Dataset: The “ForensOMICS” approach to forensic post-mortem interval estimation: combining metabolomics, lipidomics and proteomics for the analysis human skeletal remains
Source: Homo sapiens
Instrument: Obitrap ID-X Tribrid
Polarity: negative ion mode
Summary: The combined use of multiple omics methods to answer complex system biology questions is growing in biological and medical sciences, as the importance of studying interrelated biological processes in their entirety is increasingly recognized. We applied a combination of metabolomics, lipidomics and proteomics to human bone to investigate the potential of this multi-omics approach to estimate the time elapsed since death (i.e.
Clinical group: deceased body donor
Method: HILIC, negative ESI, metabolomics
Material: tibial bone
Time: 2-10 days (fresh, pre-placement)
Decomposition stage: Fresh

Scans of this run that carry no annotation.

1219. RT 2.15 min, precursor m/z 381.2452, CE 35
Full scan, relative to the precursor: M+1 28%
strong (>30%): 381.2453
medium (5-30%): 239.0736 253.0885 372.9968
weak (<5%): 71.0801 126.8699 127.8366 150.8131 266.3154 297.2423

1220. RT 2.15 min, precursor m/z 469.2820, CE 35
strong (>30%): 97.0655 112.9851 125.0965 225.1848 248.9589 253.2166 315.0613 333.0724 469.2825
medium (5-30%): 70.0813 96.9596 139.8347 148.9830 187.0965 187.8961 293.7039 423.1231 437.6645

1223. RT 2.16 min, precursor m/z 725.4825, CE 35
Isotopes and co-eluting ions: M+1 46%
strong (>30%): 725.4875
medium (5-30%): 99.0088 107.8967 114.9586 125.0970 130.1658 181.1237 189.8798 225.1135 243.9006 253.8567 255.2326 293.2119 310.6741 319.2321 384.3114 487.2532 492.2622 534.9554 584.2925
weak (<5%): 204.8858 337.1542

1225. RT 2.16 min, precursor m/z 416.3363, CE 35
strong (>30%): 84.0086 227.2008 295.7766
medium (5-30%): 349.9984 397.0840

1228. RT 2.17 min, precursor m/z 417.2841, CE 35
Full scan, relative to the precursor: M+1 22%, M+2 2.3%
strong (>30%): 281.2471
medium (5-30%): 84.0085 152.9951

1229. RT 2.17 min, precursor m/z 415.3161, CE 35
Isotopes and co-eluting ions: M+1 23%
strong (>30%): 102.0554 415.3183
medium (5-30%): 67.0044 158.9131 245.1006 266.8346

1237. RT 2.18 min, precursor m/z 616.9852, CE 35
strong (>30%): 84.9901 480.2956 570.3451
medium (5-30%): 129.1262 213.0552 219.1697 228.8426 264.7616 307.8844 346.4208 375.2379 462.2855 481.2975 554.3122 555.3146 571.3484

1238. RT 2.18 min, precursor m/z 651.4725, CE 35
strong (>30%): 319.2297 594.4022
medium (5-30%): 112.9850 221.1521 317.6549 377.2635 419.2983 429.3086 450.7570 571.3801 651.4740
weak (<5%): 468.1505 633.6306

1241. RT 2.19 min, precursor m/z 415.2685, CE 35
strong (>30%): 102.0554 311.3046
medium (5-30%): 66.0822 83.9003 116.9937 142.0477 240.0660 282.1187 407.0397

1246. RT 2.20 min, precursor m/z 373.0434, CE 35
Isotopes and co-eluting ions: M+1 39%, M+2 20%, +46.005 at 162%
strong (>30%): 208.9754 225.0059 357.0126 373.0437
medium (5-30%): 73.0075 75.0535 80.8873 91.0217 136.1688 159.0347 174.9551 266.7569

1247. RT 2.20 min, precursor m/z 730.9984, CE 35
strong (>30%): 134.9876 684.4374
medium (5-30%): 87.0011 100.9334 145.9725 220.9881 225.9397 282.3524 297.2427 298.2471 462.2889 536.2233 552.3376 594.3853 607.1223 692.3334

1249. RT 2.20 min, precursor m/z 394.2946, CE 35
strong (>30%): 74.0187 82.8819 113.8921 188.9236 355.7365

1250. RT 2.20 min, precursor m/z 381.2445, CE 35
strong (>30%): 381.2455
medium (5-30%): 75.0082 132.1642 255.2318 303.9657 305.8196

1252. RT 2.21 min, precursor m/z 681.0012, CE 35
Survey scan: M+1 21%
strong (>30%): 84.9900 170.9900
weak (<5%): 200.1831 389.8513 405.7853

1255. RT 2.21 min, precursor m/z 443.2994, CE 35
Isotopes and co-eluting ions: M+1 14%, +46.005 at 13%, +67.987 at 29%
strong (>30%): 83.0497 97.0653 102.9561 110.9755 112.1087 145.0901 159.0661 175.1267 227.2006 266.7905 266.9280 292.2309 318.8811 336.7116 390.9263

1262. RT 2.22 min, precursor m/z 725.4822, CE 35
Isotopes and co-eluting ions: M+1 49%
strong (>30%): 725.4879
medium (5-30%): 99.0085 112.9853 125.0969 130.1320 175.2209 187.0984 191.0532 225.1135 243.1235 255.2336 295.2278 328.8133 343.7465 352.9780 420.6691 445.5372 471.7332 555.3912
weak (<5%): 255.9587 293.2114 582.2225

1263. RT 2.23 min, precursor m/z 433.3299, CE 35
strong (>30%): 149.0088 165.0400 433.3306
medium (5-30%): 70.9709 81.9530 97.9857 110.8406 134.9022 208.8837 297.2407 300.9653 301.6916 365.2312

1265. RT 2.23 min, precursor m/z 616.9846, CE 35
strong (>30%): 84.9901 375.2371 480.2955 481.2982 570.3454
medium (5-30%): 77.9493 107.1017 223.7593 404.4378 425.8226 462.2834 463.2875 554.3120 571.3486

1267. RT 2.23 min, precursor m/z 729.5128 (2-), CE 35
strong (>30%): 173.4095 297.2420
medium (5-30%): 173.3999 201.3966 329.2316 336.7762 359.4455 453.3476 473.7248 593.6489 609.4702 683.5092 1062.4215
weak (<5%): 139.7240 156.9670 170.2367 173.6840 212.9302 289.3494 352.0106 355.2062 794.2202

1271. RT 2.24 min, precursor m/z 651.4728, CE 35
strong (>30%): 319.2299 571.3800 594.4019
medium (5-30%): 207.1214 258.7302 265.0330 288.9958 290.9453 370.3565

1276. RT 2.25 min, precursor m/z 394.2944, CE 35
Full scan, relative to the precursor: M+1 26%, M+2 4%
strong (>30%): 79.0918 96.1029 113.8940 123.9460 326.2800

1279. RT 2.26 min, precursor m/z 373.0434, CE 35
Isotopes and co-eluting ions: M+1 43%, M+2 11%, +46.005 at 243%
strong (>30%): 68.0373 77.9377 88.0963 91.0216 92.8644 114.0904 136.1416 149.9524 199.2543 244.7357 327.2878 357.0127

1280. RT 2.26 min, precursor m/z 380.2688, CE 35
strong (>30%): 88.9499 108.9131 116.0712 165.0929 186.9963 193.1116 226.0466

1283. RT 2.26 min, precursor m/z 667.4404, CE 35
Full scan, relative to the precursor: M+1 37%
strong (>30%): 86.9793 125.0966 140.9795 153.1599 171.1018 253.2155 255.2319 445.8206 450.7175 559.3726 589.6619

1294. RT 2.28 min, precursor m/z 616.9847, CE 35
strong (>30%): 480.2958 481.2986 570.3453 571.3481
medium (5-30%): 135.1487 180.1864 276.0801 313.0067 314.0840 375.2381 414.8384 423.9315 487.0890 544.5362

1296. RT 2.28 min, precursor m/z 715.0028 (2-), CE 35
strong (>30%): 134.9867 173.4029 173.4126
medium (5-30%): 125.3315 126.8918 132.5050 158.5547 161.3992 233.1759 293.8516 356.5138 377.2157 583.5283 656.6056 1125.0182

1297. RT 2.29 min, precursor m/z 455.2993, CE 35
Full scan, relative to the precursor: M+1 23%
strong (>30%): 99.0081 391.2325
medium (5-30%): 281.2470 409.2426
weak (<5%): 68.8929 104.0969 239.8527 302.2724 450.8818

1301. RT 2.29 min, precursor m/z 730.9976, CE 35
strong (>30%): 134.9877
medium (5-30%): 95.0614 123.9308 220.9883 297.2431 298.2480 449.0343 462.2874 552.3380 594.3852 684.4363
weak (<5%): 129.9220 289.1962 631.0107

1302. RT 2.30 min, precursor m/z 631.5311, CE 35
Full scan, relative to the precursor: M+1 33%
strong (>30%): 299.2580
medium (5-30%): 154.8403 158.9746 253.2521 297.2432 315.7246 452.1727

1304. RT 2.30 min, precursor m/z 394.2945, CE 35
strong (>30%): 111.1155 157.8808 162.9858 178.8409 239.1464 289.7261 306.3768 345.8653

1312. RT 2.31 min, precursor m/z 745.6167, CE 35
strong (>30%): 299.2574 677.4159
medium (5-30%): 112.9851 123.0015 238.8714 253.2530 253.9913 254.2633 263.7232 281.2473 292.3210 297.2422 520.5068 540.0773 581.3950 741.5464

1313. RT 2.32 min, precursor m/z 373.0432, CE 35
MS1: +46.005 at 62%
strong (>30%): 174.9548 327.2888
medium (5-30%): 92.1069 268.2682 285.0688 289.0146 292.2872 327.2314

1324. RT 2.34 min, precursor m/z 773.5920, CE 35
strong (>30%): 201.8652 227.9102 255.2311 262.0177 277.1800 283.2408 324.8876 327.2321 327.2881 452.2110 709.4299 727.4399
medium (5-30%): 103.1396 106.0599 127.9504 128.1170 130.9092 138.1155 141.0912

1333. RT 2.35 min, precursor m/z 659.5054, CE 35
strong (>30%): 327.2314 480.2952 481.2981 613.3942
medium (5-30%): 91.0092 150.9411 168.1542 170.9367 283.2420 284.7524 327.2893 375.2385 376.2393 463.2898 612.9446

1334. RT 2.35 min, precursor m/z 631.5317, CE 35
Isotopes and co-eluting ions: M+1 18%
strong (>30%): 299.2579
medium (5-30%): 253.2523 304.1789
weak (<5%): 84.0250 107.9354 215.8421 223.7704 413.6582

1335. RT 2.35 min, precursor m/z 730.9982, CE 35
strong (>30%): 134.9878 462.2882 552.3391 594.3867 684.4377
medium (5-30%): 108.1410 182.9402 237.7543 256.9183 292.6984 321.2683 535.4939

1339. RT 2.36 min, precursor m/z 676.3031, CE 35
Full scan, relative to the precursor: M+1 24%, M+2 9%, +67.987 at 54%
strong (>30%): 112.9850
medium (5-30%): 180.9723 368.8340 402.1371 586.1103
weak (<5%): 97.1124 253.2427 300.3565 308.0043 463.0784

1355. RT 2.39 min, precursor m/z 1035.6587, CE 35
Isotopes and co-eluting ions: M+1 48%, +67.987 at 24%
strong (>30%): 255.2313 480.3067
medium (5-30%): 224.0678 540.3276
weak (<5%): 167.1203 296.1621 358.3123 532.0341 633.2098 887.3153

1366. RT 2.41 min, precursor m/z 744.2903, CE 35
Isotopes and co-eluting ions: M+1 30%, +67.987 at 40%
strong (>30%): 112.9849
medium (5-30%): 180.9717 189.0234 248.9593 517.8376 639.0585
weak (<5%): 128.8726 162.8113

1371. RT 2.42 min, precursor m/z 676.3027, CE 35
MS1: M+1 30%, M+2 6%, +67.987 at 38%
strong (>30%): 112.9850
medium (5-30%): 180.9722
weak (<5%): 255.2324 480.3076

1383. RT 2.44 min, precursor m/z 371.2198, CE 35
strong (>30%): 111.8532 126.9963 174.0952 283.2621 303.2318 325.2724 352.9269 371.2184

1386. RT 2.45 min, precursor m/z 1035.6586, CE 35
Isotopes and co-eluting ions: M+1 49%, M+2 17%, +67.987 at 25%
strong (>30%): 255.2316 480.3074
medium (5-30%): 224.0681 540.3282
weak (<5%): 242.0783 795.9605 930.4659 1028.1722

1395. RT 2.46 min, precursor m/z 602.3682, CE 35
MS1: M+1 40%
strong (>30%): 303.2315
medium (5-30%): 87.9525 98.8612 148.0685 148.9244 190.1073 361.3633 512.8637

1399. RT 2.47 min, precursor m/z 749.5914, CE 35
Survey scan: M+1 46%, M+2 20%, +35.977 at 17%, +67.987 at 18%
strong (>30%): 303.2311
medium (5-30%): 259.2414
weak (<5%): 176.8073 183.9134 281.2477 283.9872 296.8606 326.3078 381.9450 540.1541 675.3263 725.8949

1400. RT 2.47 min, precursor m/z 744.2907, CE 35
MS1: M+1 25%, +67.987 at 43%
strong (>30%): 112.9849 248.9583
medium (5-30%): 128.1170 138.0694 180.9720 187.0578 235.9903 653.2432
weak (<5%): 92.9750

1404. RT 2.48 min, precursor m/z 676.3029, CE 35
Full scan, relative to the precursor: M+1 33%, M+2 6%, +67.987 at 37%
strong (>30%): 112.9850
medium (5-30%): 180.9722
weak (<5%): 126.0523 133.0150 141.1211 486.0700 523.3598 662.8140

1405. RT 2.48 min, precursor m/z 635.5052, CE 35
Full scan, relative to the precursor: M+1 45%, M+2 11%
strong (>30%): 303.2315
medium (5-30%): 112.9849
weak (<5%): 259.2422

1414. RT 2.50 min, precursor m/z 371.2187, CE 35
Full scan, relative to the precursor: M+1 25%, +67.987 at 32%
strong (>30%): 303.2313 371.2189
medium (5-30%): 98.8922 363.3488

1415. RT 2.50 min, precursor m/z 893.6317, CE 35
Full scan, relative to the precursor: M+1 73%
strong (>30%): 893.6295
medium (5-30%): 125.0965 225.1121 243.1215 281.2466 330.6749 499.0780 519.8558 529.8477 617.3585 833.5302
weak (<5%): 94.0003 109.1148 117.9807 125.0856 152.1795 171.1914 181.1221 187.1449 203.2417 211.1326

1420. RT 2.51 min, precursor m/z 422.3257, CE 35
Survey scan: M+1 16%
strong (>30%): 244.0092 376.1056
medium (5-30%): 88.9202 90.9138 99.8665 101.8681 121.0875 140.8565 266.3109 321.9820

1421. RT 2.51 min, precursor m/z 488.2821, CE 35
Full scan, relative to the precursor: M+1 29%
strong (>30%): 303.2315
medium (5-30%): 353.7607
weak (<5%): 103.0555 132.0338 188.8420 197.9271 244.9700 295.3503 393.8389

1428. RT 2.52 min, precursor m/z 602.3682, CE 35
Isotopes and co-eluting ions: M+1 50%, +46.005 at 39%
strong (>30%): 303.2314
medium (5-30%): 345.7033 359.2505 371.3792

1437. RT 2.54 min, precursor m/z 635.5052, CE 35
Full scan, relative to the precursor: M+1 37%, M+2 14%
strong (>30%): 303.2316
medium (5-30%): 112.9851 259.2416 316.2264 559.6057 567.3503
weak (<5%): 233.0305

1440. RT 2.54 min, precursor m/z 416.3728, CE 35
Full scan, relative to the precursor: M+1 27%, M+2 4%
strong (>30%): 73.0253 84.0085 139.0556 211.8943 248.1919 308.2643 384.3039 398.9656
medium (5-30%): 191.8348

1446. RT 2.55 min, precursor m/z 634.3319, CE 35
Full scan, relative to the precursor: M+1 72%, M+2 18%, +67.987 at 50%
strong (>30%): 112.9851
medium (5-30%): 95.9196 113.8882 116.9829 275.9331 279.1516 453.5249 631.6240

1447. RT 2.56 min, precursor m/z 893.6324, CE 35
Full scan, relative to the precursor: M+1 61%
strong (>30%): 893.6302
medium (5-30%): 225.1120 255.2322 276.8173 281.2473 302.2241 329.2320 545.3053 613.3920 634.8914 663.6536 766.6354 767.4241 787.8145
weak (<5%): 98.8974 99.1243 133.8873 142.9836

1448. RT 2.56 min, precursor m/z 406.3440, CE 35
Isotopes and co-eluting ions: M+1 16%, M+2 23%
strong (>30%): 80.9646 332.2686
medium (5-30%): 151.9769 213.0423 234.0323 246.7280

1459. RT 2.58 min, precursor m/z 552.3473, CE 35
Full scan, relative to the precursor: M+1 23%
strong (>30%): 112.9850
medium (5-30%): 180.9724 492.3433
weak (<5%): 209.1896 282.2514 413.4107

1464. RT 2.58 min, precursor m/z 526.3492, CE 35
strong (>30%): 466.3286
medium (5-30%): 78.9584 125.0964 126.0998 168.0422 187.0965 188.1000 261.1331 262.1364 281.2472 282.2506 377.2447
weak (<5%): 243.1223 244.1262 395.2550 480.3617

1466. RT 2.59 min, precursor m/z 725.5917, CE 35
strong (>30%): 279.2334
medium (5-30%): 87.9378 125.0971 187.9848 255.2338 267.8107 283.2274 297.2439 337.1381 707.4701

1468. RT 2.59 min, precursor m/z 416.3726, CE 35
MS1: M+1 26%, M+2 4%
strong (>30%): 173.4004 173.4094
medium (5-30%): 76.5626 77.2113 77.8338 85.3552 89.5174 132.2231 160.9088 321.0604

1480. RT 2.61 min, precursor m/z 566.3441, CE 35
strong (>30%): 281.2472 506.3238
medium (5-30%): 224.0681
weak (<5%): 106.8924 186.8165 189.0648 193.0140 247.2011 250.7937 566.3433

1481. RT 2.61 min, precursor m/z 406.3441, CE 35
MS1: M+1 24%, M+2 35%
strong (>30%): 140.0960 148.1846 199.1018 223.9380 239.7446 307.2338 332.2672 353.7516
